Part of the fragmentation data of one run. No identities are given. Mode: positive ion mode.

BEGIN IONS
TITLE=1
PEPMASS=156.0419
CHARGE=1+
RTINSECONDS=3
67.0657 2
72.9377 41
74.0970 18
74.9379 2
90.9481 16
108.9585 3
113.9638 56
114.9657 4
115.9641 6
128.9514 2
130.0630 10
131.9741 32
133.9743 4
146.9606 2
156.0419 100
END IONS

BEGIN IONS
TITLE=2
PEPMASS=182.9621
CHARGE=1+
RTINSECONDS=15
70.0658 4
105.0034 4
116.9883 5
134.9988 80
135.9996 10
144.9831 5
153.0092 66
154.0101 7
158.9719 4
162.9936 100
163.9943 12
172.9767 11
176.9822 3
END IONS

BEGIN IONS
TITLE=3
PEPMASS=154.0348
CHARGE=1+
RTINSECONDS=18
100.0247 15
103.0243 4
110.0351 3
113.0084 9
118.0350 6
131.0189 100
132.0197 8
149.0294 27
154.0349 41
END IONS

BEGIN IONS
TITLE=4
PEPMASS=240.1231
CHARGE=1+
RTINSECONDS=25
55.0550 17
70.0657 18
72.0814 12
83.0497 11
84.0812 46
101.0600 31
111.0442 13
112.0757 18
121.0647 10
122.0602 17
122.0705 10
126.0913 27
130.0863 14
136.0755 10
139.0862 10
140.0341 40
140.0704 31
167.0701 34
204.1011 11
222.1114 21
223.1429 9
240.1216 100
END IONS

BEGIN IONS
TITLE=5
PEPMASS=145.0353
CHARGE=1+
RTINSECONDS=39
84.9602 10
88.0762 4
97.0083 7
121.9660 5
122.0194 100
145.0349 4
END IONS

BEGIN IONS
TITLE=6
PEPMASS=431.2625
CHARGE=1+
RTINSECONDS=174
70.0658 24
72.0815 12
84.0811 12
86.0968 19
126.0551 6
130.0858 10
239.1750 13
283.9025 7
431.2602 100
END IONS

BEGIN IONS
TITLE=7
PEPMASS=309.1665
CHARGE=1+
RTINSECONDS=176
53.9287 4
70.0657 11
84.0812 13
108.0965 5
110.9137 4
116.0708 8
122.0977 5
126.0907 7
134.0961 6
150.0919 7
171.9235 5
177.0543 14
221.0698 5
291.1951 7
309.1680 100
END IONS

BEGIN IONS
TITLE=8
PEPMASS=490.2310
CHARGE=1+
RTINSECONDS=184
54.9664 5
56.9892 6
70.0658 19
72.0813 8
84.0811 12
86.0971 13
107.0090 6
116.0712 7
235.0293 7
490.2363 100
END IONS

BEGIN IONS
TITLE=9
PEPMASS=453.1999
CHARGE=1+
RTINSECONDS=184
70.0657 12
72.0815 6
84.0814 11
86.0971 13
91.1195 4
124.0785 4
129.1025 4
135.8282 4
163.8194 4
200.0702 5
218.1181 6
407.1222 6
412.4314 5
453.1991 100
END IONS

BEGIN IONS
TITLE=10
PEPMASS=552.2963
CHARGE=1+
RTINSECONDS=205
62.9408 6
70.0658 12
83.8821 5
86.0967 13
116.0711 6
229.8994 6
382.2648 7
387.1664 7
498.9697 7
552.2955 100
END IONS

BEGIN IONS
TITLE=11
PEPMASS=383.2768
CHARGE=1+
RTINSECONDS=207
70.0657 13
72.0811 6
84.0813 20
215.9487 8
255.0761 15
270.1563 6
284.1140 7
334.0428 7
383.2773 100
END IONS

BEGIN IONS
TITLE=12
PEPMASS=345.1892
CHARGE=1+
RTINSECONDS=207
70.0661 3
84.0812 5
103.0157 3
273.1671 50
299.0999 5
309.0847 6
327.0957 19
345.1879 100
END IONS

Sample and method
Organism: Rattus norvegicus
Acquired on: Q Exactive
Sample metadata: material: feces; strain: Sprague Dawley; extract: methanol-water methanol-water (1:1); latitude and longitude as deposited: 42.06 N, 87.67 W; treatment: prebiotic diet (GOS and polydextrose); time: time point 1; method: C18 reverse phase, positive mode, Q Exactive
Project: ONR Primary - Stool and Plasma
Repository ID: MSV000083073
